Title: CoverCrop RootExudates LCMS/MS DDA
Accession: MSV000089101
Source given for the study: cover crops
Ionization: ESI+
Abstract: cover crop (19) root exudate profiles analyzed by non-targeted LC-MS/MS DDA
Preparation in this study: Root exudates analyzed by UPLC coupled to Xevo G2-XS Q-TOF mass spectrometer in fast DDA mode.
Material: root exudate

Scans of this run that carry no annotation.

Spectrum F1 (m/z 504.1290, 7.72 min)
| Product m/z | rel. int. |
| ---: | ---: |
| 313.0585 | 100 |
| 316.0786 | 19 |
| 285.0615 | 11 |
| 317.0855 | 8 |
| 314.0656 | 7 |
| 473.1401 | 6 |
| 316.0927 | 5 |
| 160.0845 | 3 |
| 284.0628 | 3 |
| 406.2907 | 2 |
| 314.0511 | 2 |
| 496.2432 | 2 |
| 208.1358 | 2 |
| 248.0929 | 2 |
| 301.0507 | 2 |

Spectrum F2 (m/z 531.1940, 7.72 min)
| Product m/z | rel. int. |
| ---: | ---: |
| 516.1901 | 100 |
| 172.0815 | 82 |
| 211.1244 | 67 |
| 384.1581 | 62 |
| 516.2167 | 45 |
| 244.0920 | 45 |
| 517.1930 | 44 |
| 500.1811 | 43 |
| 210.1946 | 42 |
| 517.2095 | 42 |
| 488.3458 | 31 |
| 136.0848 | 29 |
| 391.2035 | 28 |
| 173.1384 | 27 |
| 271.1611 | 26 |
| 160.0780 | 25 |
| 358.1483 | 25 |
| 145.1022 | 24 |
| 498.1959 | 24 |
| 109.1057 | 22 |
| 321.1216 | 21 |
| 388.1613 | 21 |
| 499.2056 | 20 |
| 384.1717 | 20 |
| 263.1130 | 20 |
| 299.6945 | 20 |
| 175.1191 | 19 |
| 273.0979 | 19 |

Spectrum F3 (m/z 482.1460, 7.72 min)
| Product m/z | rel. int. |
| ---: | ---: |
| 202.0494 | 100 |
| 295.1078 | 80 |
| 402.1220 | 78 |
| 160.0760 | 43 |
| 321.0902 | 30 |
| 374.1317 | 25 |
| 403.1300 | 22 |
| 373.1228 | 16 |
| 176.0683 | 15 |
| 157.0578 | 11 |
| 157.0487 | 10 |
| 322.0958 | 10 |
| 120.0429 | 10 |
| 276.1028 | 9 |
| 296.1084 | 8 |
| 145.0499 | 8 |
| 441.2362 | 7 |
| 372.1102 | 6 |
| 403.1128 | 6 |
| 334.1562 | 5 |
| 263.0780 | 5 |
| 432.1299 | 5 |
| 304.1206 | 5 |
| 303.0685 | 5 |
| 402.1445 | 5 |
| 441.2207 | 4 |
| 234.0859 | 4 |
| 278.1165 | 4 |

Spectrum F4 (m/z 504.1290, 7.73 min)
| Product m/z | rel. int. |
| ---: | ---: |
| 313.0591 | 100 |
| 316.0817 | 26 |
| 314.0603 | 16 |
| 285.0636 | 12 |
| 372.2642 | 6 |
| 473.1377 | 5 |
| 317.0897 | 4 |
| 286.0622 | 4 |
| 442.1161 | 3 |
| 315.0913 | 3 |
| 474.1405 | 3 |
| 269.1114 | 2 |
| 191.1526 | 2 |
| 487.2770 | 2 |
| 301.0611 | 2 |
| 317.0693 | 2 |
| 488.2770 | 2 |

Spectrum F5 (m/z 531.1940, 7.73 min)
| Product m/z | rel. int. |
| ---: | ---: |
| 160.0763 | 100 |
| 531.2011 | 77 |
| 500.2260 | 66 |
| 347.6531 | 56 |
| 384.1574 | 47 |
| 280.1473 | 47 |
| 433.2302 | 43 |
| 517.1956 | 39 |
| 516.2081 | 39 |
| 516.1892 | 39 |
| 261.0948 | 39 |
| 402.1346 | 37 |
| 146.0307 | 30 |
| 403.1066 | 26 |
| 370.1471 | 25 |
| 384.1463 | 25 |
| 469.2182 | 24 |
| 373.1303 | 24 |
| 243.0887 | 24 |
| 432.2195 | 24 |
| 305.1814 | 23 |
| 403.2865 | 23 |
| 144.0860 | 22 |
| 262.1096 | 22 |
| 266.1419 | 22 |
| 304.1161 | 22 |
| 146.0168 | 22 |
| 219.0754 | 22 |

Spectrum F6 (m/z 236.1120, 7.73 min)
| Product m/z | rel. int. |
| ---: | ---: |
| 221.1196 | 100 |
| 222.1225 | 9 |
| 220.1142 | 6 |
| 206.0967 | 5 |
| 207.1016 | 5 |
| 222.1304 | 4 |
| 208.1124 | 4 |
| 207.1165 | 3 |

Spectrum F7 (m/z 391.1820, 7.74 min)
| Product m/z | rel. int. |
| ---: | ---: |
| 311.2514 | 100 |
| 152.0502 | 87 |
| 145.0708 | 85 |
| 278.1674 | 81 |
| 277.0831 | 66 |
| 338.3048 | 66 |
| 117.0767 | 63 |
| 109.1022 | 59 |
| 117.0584 | 57 |
| 199.1099 | 54 |
| 258.1438 | 53 |
| 359.1183 | 53 |
| 161.1094 | 51 |
| 286.1150 | 51 |
| 253.1511 | 49 |
| 275.0789 | 49 |
| 232.0778 | 48 |
| 257.1083 | 47 |
| 244.0781 | 46 |
| 374.1693 | 46 |
| 160.0814 | 42 |
| 276.2326 | 41 |
| 333.2095 | 41 |
| 252.0570 | 39 |
| 86.1003 | 38 |
| 293.1447 | 38 |
| 299.1428 | 38 |
| 99.0912 | 35 |

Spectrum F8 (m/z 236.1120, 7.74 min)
| Product m/z | rel. int. |
| ---: | ---: |
| 221.1203 | 100 |
| 222.1231 | 12 |
| 207.1028 | 5 |
| 220.1160 | 5 |
| 208.1118 | 4 |
| 206.0932 | 3 |
| 205.0930 | 3 |
| 206.1050 | 2 |

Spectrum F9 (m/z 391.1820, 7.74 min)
| Product m/z | rel. int. |
| ---: | ---: |
| 152.0464 | 100 |
| 267.1240 | 55 |
| 350.2031 | 48 |
| 184.0758 | 47 |
| 152.0553 | 45 |
| 153.0533 | 44 |
| 292.8644 | 44 |
| 145.0566 | 43 |
| 160.0794 | 42 |
| 122.0335 | 39 |
| 250.0775 | 38 |
| 121.1017 | 36 |
| 385.1155 | 35 |
| 332.2444 | 34 |
| 178.0952 | 31 |
| 326.0986 | 31 |
| 391.1770 | 31 |
| 251.1247 | 30 |
| 369.2144 | 30 |
| 147.0437 | 29 |
| 328.1628 | 28 |
| 362.1010 | 28 |
| 234.0939 | 27 |
| 317.2279 | 27 |
| 377.1611 | 27 |
| 322.6555 | 25 |
| 279.1369 | 24 |
| 164.1111 | 23 |

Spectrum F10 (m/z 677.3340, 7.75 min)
| Product m/z | rel. int. |
| ---: | ---: |
| 647.3092 | 100 |
| 399.2013 | 99 |
| 160.0780 | 94 |
| 548.1915 | 74 |
| 647.2697 | 72 |
| 223.1620 | 68 |
| 661.2388 | 58 |
| 539.2250 | 54 |
| 261.1059 | 53 |
| 231.1351 | 50 |
| 508.2504 | 50 |
| 600.1424 | 44 |
| 498.2501 | 43 |
| 485.1880 | 42 |
| 341.2516 | 41 |
| 131.0725 | 40 |
| 412.1808 | 40 |
| 511.2329 | 40 |
| 581.3040 | 40 |
| 646.3123 | 40 |
| 645.2391 | 39 |
| 661.3267 | 39 |
| 569.3014 | 37 |
| 289.0964 | 36 |
| 257.1731 | 34 |
| 456.2655 | 34 |
| 498.1783 | 34 |
| 534.3610 | 34 |

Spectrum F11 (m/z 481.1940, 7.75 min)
| Product m/z | rel. int. |
| ---: | ---: |
| 160.0758 | 100 |
| 441.2196 | 58 |
| 441.2350 | 53 |
| 117.0608 | 19 |
| 145.0531 | 17 |
| 161.0794 | 12 |
| 128.0506 | 11 |
| 402.1154 | 9 |
| 263.2021 | 8 |
| 295.1113 | 8 |
| 145.0580 | 8 |
| 406.4754 | 8 |
| 184.0751 | 7 |
| 321.0851 | 7 |
| 451.1378 | 7 |
| 139.0050 | 7 |
| 170.0766 | 6 |
| 189.1404 | 6 |
| 353.2292 | 6 |
| 235.1297 | 6 |
| 241.1175 | 6 |
| 202.0526 | 5 |
| 329.1964 | 5 |
| 463.2165 | 5 |
| 188.0720 | 5 |
| 259.1068 | 5 |
| 157.0473 | 5 |
| 245.1047 | 5 |

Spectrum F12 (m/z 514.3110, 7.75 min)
| Product m/z | rel. int. |
| ---: | ---: |
| 152.1068 | 100 |
| 252.1961 | 37 |
| 252.2092 | 22 |
| 170.1165 | 17 |
| 245.1439 | 11 |
| 227.1246 | 10 |
| 160.0772 | 8 |
| 153.1113 | 7 |
| 496.3372 | 7 |
| 227.1359 | 6 |
| 171.1169 | 5 |
| 100.1176 | 5 |
| 496.2448 | 5 |
| 326.2271 | 5 |
| 449.2651 | 4 |
| 409.2806 | 4 |
| 59.0525 | 4 |
| 171.1305 | 4 |
| 276.1282 | 4 |
| 224.2014 | 4 |
| 326.2556 | 4 |
| 179.1102 | 4 |
| 171.0988 | 3 |
| 483.2149 | 3 |
| 256.1024 | 3 |
| 130.0636 | 3 |
| 245.0999 | 3 |
| 133.9564 | 3 |

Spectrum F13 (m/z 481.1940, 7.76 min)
| Product m/z | rel. int. |
| ---: | ---: |
| 160.0746 | 100 |
| 441.2250 | 68 |
| 289.1266 | 17 |
| 353.2332 | 17 |
| 441.2463 | 15 |
| 379.1599 | 13 |
| 279.1221 | 13 |
| 344.1132 | 12 |
| 297.2513 | 11 |
| 139.0061 | 11 |
| 263.1676 | 11 |
| 440.2005 | 10 |
| 243.1756 | 10 |
| 247.0869 | 10 |
| 337.1587 | 10 |
| 146.0582 | 9 |
| 224.1991 | 9 |
| 295.1093 | 9 |
| 302.1331 | 9 |
| 399.2366 | 9 |
| 241.1656 | 8 |
| 81.0694 | 8 |
| 161.0803 | 7 |
| 224.8697 | 7 |
| 204.0879 | 7 |
| 209.1356 | 7 |
| 215.1338 | 7 |
| 249.1365 | 7 |

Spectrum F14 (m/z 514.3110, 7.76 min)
| Product m/z | rel. int. |
| ---: | ---: |
| 152.1085 | 100 |
| 252.1964 | 50 |
| 152.1200 | 34 |
| 514.3120 | 26 |
| 270.2105 | 14 |
| 440.2322 | 13 |
| 309.1150 | 13 |
| 274.0902 | 12 |
| 400.1974 | 12 |
| 245.1499 | 11 |
| 483.2968 | 11 |
| 160.0826 | 10 |
| 385.2634 | 10 |
| 301.0981 | 9 |
| 354.2429 | 9 |
| 348.1646 | 9 |
| 200.1716 | 9 |
| 478.8240 | 9 |
| 322.1353 | 9 |
| 250.2151 | 8 |
| 269.1649 | 8 |
| 294.0876 | 8 |
| 153.0981 | 8 |
| 291.1538 | 8 |
| 296.1861 | 8 |
| 297.0478 | 8 |
| 160.0742 | 8 |
| 170.1175 | 8 |

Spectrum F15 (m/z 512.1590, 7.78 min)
| Product m/z | rel. int. |
| ---: | ---: |
| 160.0763 | 100 |
| 262.0747 | 24 |
| 293.0888 | 21 |
| 145.0548 | 17 |
| 293.1010 | 12 |
| 324.1139 | 9 |
| 276.0898 | 8 |
| 261.0684 | 7 |
| 432.1343 | 7 |
| 401.1104 | 7 |
| 202.0513 | 7 |
| 247.0918 | 6 |
| 294.0984 | 5 |
| 117.0587 | 5 |
| 161.0802 | 5 |
| 263.0783 | 5 |
| 390.1280 | 5 |
| 278.0669 | 4 |
| 128.0510 | 4 |
| 145.0458 | 3 |
| 161.0875 | 3 |
| 202.0619 | 3 |
| 512.1552 | 3 |
| 418.1109 | 3 |
| 375.1086 | 3 |
| 144.0451 | 3 |
| 314.1230 | 2 |
| 325.1173 | 2 |

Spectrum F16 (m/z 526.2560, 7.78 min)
| Product m/z | rel. int. |
| ---: | ---: |
| 335.1891 | 100 |
| 206.1289 | 68 |
| 336.1926 | 30 |
| 366.2070 | 19 |
| 218.1295 | 17 |
| 318.1204 | 11 |
| 317.1772 | 10 |
| 160.0742 | 10 |
| 367.2145 | 8 |
| 207.1295 | 7 |
| 464.2480 | 6 |
| 365.2136 | 5 |
| 317.1875 | 5 |
| 353.0964 | 4 |
| 490.2938 | 4 |
| 160.0835 | 4 |
| 369.1403 | 4 |
| 205.1220 | 4 |
| 526.2577 | 4 |
| 145.0570 | 4 |
| 178.1347 | 3 |
| 377.2124 | 3 |
| 334.1801 | 3 |
| 281.9806 | 3 |
| 100.0438 | 3 |
| 451.3671 | 2 |
| 184.0698 | 2 |
| 318.1867 | 2 |

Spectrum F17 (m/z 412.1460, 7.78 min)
| Product m/z | rel. int. |
| ---: | ---: |
| 380.1432 | 100 |
| 380.1561 | 50 |
| 381.1501 | 15 |
| 381.1703 | 6 |
| 189.0531 | 6 |
| 331.0324 | 6 |
| 121.0319 | 5 |
| 321.1667 | 5 |
| 302.0497 | 5 |
| 149.0207 | 5 |
| 184.9822 | 5 |
| 381.1353 | 4 |
| 354.2142 | 4 |
| 105.0323 | 4 |
| 353.1572 | 4 |
| 371.2223 | 4 |
| 162.1380 | 4 |
| 242.0939 | 4 |
| 279.1366 | 4 |
| 151.0877 | 3 |
| 234.1132 | 3 |
| 207.0724 | 3 |
| 211.0217 | 3 |
| 258.1374 | 3 |
| 331.2292 | 3 |
| 80.0555 | 3 |
| 161.1315 | 3 |
| 166.0590 | 3 |

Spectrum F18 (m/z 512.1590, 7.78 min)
| Product m/z | rel. int. |
| ---: | ---: |
| 160.0760 | 100 |
| 262.0768 | 30 |
| 293.0927 | 28 |
| 261.0682 | 10 |
| 145.0495 | 9 |
| 161.0796 | 8 |
| 117.0583 | 7 |
| 294.0966 | 7 |
| 324.1100 | 6 |
| 145.0584 | 6 |
| 202.0479 | 5 |
| 432.1339 | 5 |
| 234.0809 | 5 |
| 276.0904 | 4 |
| 401.1132 | 4 |
| 128.0508 | 4 |
| 202.0563 | 4 |
| 390.1196 | 4 |
| 402.1187 | 4 |
| 325.1153 | 3 |
| 278.0832 | 3 |
| 418.1193 | 3 |
| 263.0874 | 2 |

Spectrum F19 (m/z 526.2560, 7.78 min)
| Product m/z | rel. int. |
| ---: | ---: |
| 335.1889 | 100 |
| 206.1317 | 69 |
| 366.2059 | 26 |
| 336.1918 | 19 |
| 160.0780 | 17 |
| 218.1342 | 11 |
| 318.1821 | 10 |
| 526.2579 | 9 |
| 218.1241 | 8 |
| 205.1195 | 8 |
| 160.0716 | 7 |
| 318.1145 | 6 |
| 336.2057 | 6 |
| 395.1240 | 5 |
| 161.1024 | 4 |
| 98.1006 | 4 |
| 370.2257 | 4 |
| 415.2112 | 4 |
| 477.1323 | 4 |
| 366.2289 | 4 |
| 191.1504 | 4 |
| 201.1750 | 3 |
| 220.1409 | 3 |
| 350.2134 | 3 |
| 336.6896 | 3 |
| 464.2466 | 3 |
| 468.1143 | 3 |
| 508.2697 | 3 |

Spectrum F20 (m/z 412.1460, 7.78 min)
| Product m/z | rel. int. |
| ---: | ---: |
| 380.1487 | 100 |
| 381.1492 | 21 |
| 149.0252 | 10 |
| 297.0434 | 8 |
| 355.0895 | 7 |
| 183.1372 | 7 |
| 286.0716 | 5 |
| 301.1321 | 5 |
| 286.1203 | 5 |
| 160.0753 | 4 |
| 286.1956 | 4 |
| 237.1151 | 4 |
| 184.0734 | 4 |
| 189.0720 | 4 |
| 252.1342 | 4 |
| 355.0743 | 4 |
| 308.0332 | 3 |
| 145.0538 | 3 |
| 183.1094 | 3 |
| 352.2145 | 3 |
| 189.0490 | 3 |
| 313.1250 | 3 |
| 395.2874 | 3 |
| 132.0468 | 3 |
| 173.0899 | 3 |
| 371.1853 | 3 |
| 255.1764 | 3 |
| 144.0674 | 3 |

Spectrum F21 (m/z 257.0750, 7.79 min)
| Product m/z | rel. int. |
| ---: | ---: |
| 214.1555 | 100 |
| 199.1312 | 82 |
| 186.1272 | 80 |
| 200.1355 | 79 |
| 229.0811 | 65 |
| 211.0606 | 54 |
| 188.1437 | 41 |
| 187.1375 | 39 |
| 228.1726 | 36 |
| 228.1820 | 35 |
| 228.1648 | 35 |
| 224.1488 | 34 |
| 202.1579 | 31 |
| 239.1694 | 31 |
| 242.1856 | 30 |
| 241.0917 | 27 |
| 201.1494 | 26 |
| 227.1530 | 23 |
| 130.0699 | 22 |
| 241.1844 | 22 |
| 215.1751 | 22 |
| 155.0098 | 21 |
| 230.0932 | 20 |
| 211.1223 | 20 |
| 240.2727 | 20 |
| 243.2055 | 19 |
| 121.0678 | 19 |
| 242.0884 | 19 |

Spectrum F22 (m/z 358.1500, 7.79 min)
| Product m/z | rel. int. |
| ---: | ---: |
| 241.1228 | 100 |
| 147.0826 | 26 |
| 242.1292 | 12 |
| 135.0831 | 11 |
| 223.1098 | 9 |
| 171.0866 | 8 |
| 123.1016 | 7 |
| 317.1742 | 5 |
| 172.0905 | 4 |
| 171.0803 | 4 |
| 129.0176 | 4 |
| 153.0480 | 4 |
| 111.0091 | 4 |
| 226.1063 | 4 |
| 213.1323 | 4 |
| 147.0929 | 3 |
| 185.0892 | 3 |
| 208.0844 | 3 |
| 213.1228 | 3 |
| 107.0450 | 3 |
| 119.0901 | 3 |
| 138.9996 | 3 |
| 123.0961 | 3 |
| 189.1048 | 3 |
| 213.1451 | 3 |
| 199.0758 | 3 |
| 139.0074 | 3 |
| 157.0124 | 3 |

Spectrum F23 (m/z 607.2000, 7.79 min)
| Product m/z | rel. int. |
| ---: | ---: |
| 442.1244 | 100 |
| 473.1489 | 85 |
| 443.1307 | 61 |
| 442.1381 | 31 |
| 474.1541 | 24 |
| 439.5239 | 21 |
| 297.1206 | 13 |
| 474.1754 | 12 |
| 444.1324 | 11 |
| 441.1246 | 10 |
| 443.1111 | 10 |
| 415.1774 | 10 |
| 85.0324 | 10 |
| 590.3228 | 9 |
| 496.2704 | 8 |
| 390.2026 | 8 |
| 144.0839 | 8 |
| 381.6763 | 7 |
| 295.1487 | 7 |
| 561.1929 | 7 |
| 160.0749 | 7 |
| 405.2312 | 7 |
| 321.1876 | 7 |
| 121.0915 | 6 |
| 416.1706 | 6 |
| 576.3469 | 6 |
| 190.1280 | 6 |
| 312.0978 | 6 |

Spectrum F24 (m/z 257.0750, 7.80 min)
| Product m/z | rel. int. |
| ---: | ---: |
| 200.1420 | 100 |
| 186.1219 | 86 |
| 255.0929 | 54 |
| 186.1344 | 52 |
| 185.1153 | 50 |
| 199.1308 | 48 |
| 145.0987 | 42 |
| 213.1496 | 37 |
| 230.0934 | 36 |
| 241.1100 | 36 |
| 214.1543 | 36 |
| 57.0714 | 30 |
| 155.0631 | 29 |
| 99.0321 | 29 |
| 142.0673 | 27 |
| 201.1474 | 27 |
| 151.0928 | 26 |
| 225.0821 | 26 |
| 227.1609 | 26 |
| 240.2744 | 24 |
| 224.1444 | 23 |
| 71.0875 | 23 |
| 117.0693 | 22 |
| 183.0535 | 22 |
| 228.1683 | 22 |
| 172.1161 | 19 |
| 200.1037 | 19 |
| 169.0958 | 19 |

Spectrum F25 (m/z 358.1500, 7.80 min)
| Product m/z | rel. int. |
| ---: | ---: |
| 241.1209 | 100 |
| 147.0821 | 39 |
| 171.0801 | 11 |
| 242.1303 | 11 |
| 129.0209 | 8 |
| 317.1715 | 7 |
| 223.1142 | 6 |
| 130.0646 | 6 |
| 148.0890 | 5 |
| 138.9994 | 5 |
| 107.0545 | 4 |
| 265.2302 | 4 |
| 171.0916 | 4 |
| 213.1310 | 4 |
| 199.1151 | 3 |
| 213.1211 | 3 |
| 198.1022 | 3 |
| 155.1095 | 3 |
| 265.1547 | 3 |
| 257.1111 | 3 |
| 259.0666 | 3 |
| 118.0648 | 3 |
| 226.0982 | 3 |
| 245.1157 | 3 |
| 258.1074 | 3 |
| 327.1021 | 3 |
| 131.0549 | 3 |
| 149.0738 | 3 |

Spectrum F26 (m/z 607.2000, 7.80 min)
| Product m/z | rel. int. |
| ---: | ---: |
| 442.1252 | 100 |
| 443.1340 | 63 |
| 473.1437 | 34 |
| 384.1454 | 23 |
| 473.1606 | 22 |
| 416.1708 | 21 |
| 474.1467 | 21 |
| 340.0769 | 15 |
| 160.0799 | 13 |
| 279.1336 | 12 |
| 207.0796 | 12 |
| 577.2446 | 12 |
| 429.1749 | 12 |
| 225.0747 | 11 |
| 124.1126 | 11 |
| 335.2147 | 11 |
| 287.1836 | 11 |
| 207.0698 | 10 |
| 241.1280 | 10 |
| 337.1630 | 10 |
| 562.3126 | 10 |
| 446.2278 | 10 |
| 117.0552 | 9 |
| 333.2172 | 9 |
| 376.1596 | 9 |
| 497.2310 | 9 |
| 160.0698 | 9 |
| 303.1166 | 9 |

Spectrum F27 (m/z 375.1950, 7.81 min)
| Product m/z | rel. int. |
| ---: | ---: |
| 294.2473 | 100 |
| 316.3394 | 31 |
| 97.1051 | 27 |
| 276.2497 | 20 |
| 252.9697 | 16 |
| 317.1896 | 14 |
| 284.2986 | 14 |
| 248.1760 | 14 |
| 91.0584 | 12 |
| 358.1336 | 12 |
| 192.1501 | 12 |
| 152.1151 | 12 |
| 268.3026 | 11 |
| 293.1484 | 11 |
| 91.0487 | 10 |
| 149.0937 | 10 |
| 316.2072 | 10 |
| 317.1709 | 9 |
| 331.2032 | 9 |
| 206.0894 | 9 |
| 230.1544 | 9 |
| 174.0842 | 9 |
| 358.1055 | 8 |
| 101.0449 | 8 |
| 188.0766 | 8 |
| 347.2081 | 8 |
| 176.0055 | 8 |
| 157.0783 | 7 |

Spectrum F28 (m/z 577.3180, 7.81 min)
| Product m/z | rel. int. |
| ---: | ---: |
| 160.0750 | 100 |
| 515.1707 | 59 |
| 547.7759 | 59 |
| 184.0742 | 56 |
| 515.1507 | 53 |
| 330.1023 | 50 |
| 351.1310 | 49 |
| 559.3367 | 49 |
| 257.1001 | 39 |
| 225.0737 | 35 |
| 445.2050 | 35 |
| 547.2771 | 35 |
| 369.1076 | 34 |
| 537.2385 | 34 |
| 485.1962 | 33 |
| 551.2867 | 33 |
| 353.1103 | 31 |
| 430.1514 | 30 |
| 498.3143 | 29 |
| 292.0494 | 28 |
| 337.1626 | 28 |
| 370.1545 | 28 |
| 546.2127 | 26 |
| 240.0981 | 26 |
| 530.1931 | 25 |
| 181.0869 | 24 |
| 417.1756 | 24 |
| 460.1369 | 24 |

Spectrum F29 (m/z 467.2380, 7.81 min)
| Product m/z | rel. int. |
| ---: | ---: |
| 266.1290 | 100 |
| 193.1280 | 94 |
| 274.1334 | 93 |
| 160.0721 | 81 |
| 279.1520 | 66 |
| 260.0937 | 65 |
| 359.6591 | 60 |
| 77.0480 | 59 |
| 381.1515 | 53 |
| 150.1368 | 52 |
| 331.1311 | 51 |
| 381.1855 | 51 |
| 222.1423 | 49 |
| 267.0571 | 49 |
| 277.1326 | 48 |
| 107.0841 | 45 |
| 226.1860 | 44 |
| 265.1633 | 43 |
| 293.1786 | 43 |
| 161.0882 | 42 |
| 172.1134 | 42 |
| 195.0887 | 42 |
| 217.1132 | 42 |
| 124.1183 | 40 |
| 426.2790 | 40 |
| 293.1245 | 39 |
| 167.1248 | 39 |
| 422.2510 | 37 |

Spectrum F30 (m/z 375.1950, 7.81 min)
| Product m/z | rel. int. |
| ---: | ---: |
| 294.2562 | 100 |
| 293.1390 | 74 |
| 135.0830 | 71 |
| 160.0805 | 69 |
| 317.1841 | 48 |
| 294.2418 | 48 |
| 344.1432 | 47 |
| 146.1105 | 46 |
| 238.1239 | 46 |
| 276.2430 | 45 |
| 335.1877 | 45 |
| 335.0991 | 42 |
| 163.0865 | 41 |
| 91.0531 | 40 |
| 109.0993 | 39 |
| 318.1756 | 39 |
| 284.2895 | 38 |
| 81.0373 | 36 |
| 175.1294 | 36 |
| 110.0302 | 34 |
| 180.0909 | 34 |
| 278.1451 | 34 |
| 357.2104 | 33 |
| 277.1955 | 32 |
| 265.0334 | 31 |
| 294.2277 | 30 |
| 293.2131 | 30 |
| 301.1644 | 28 |
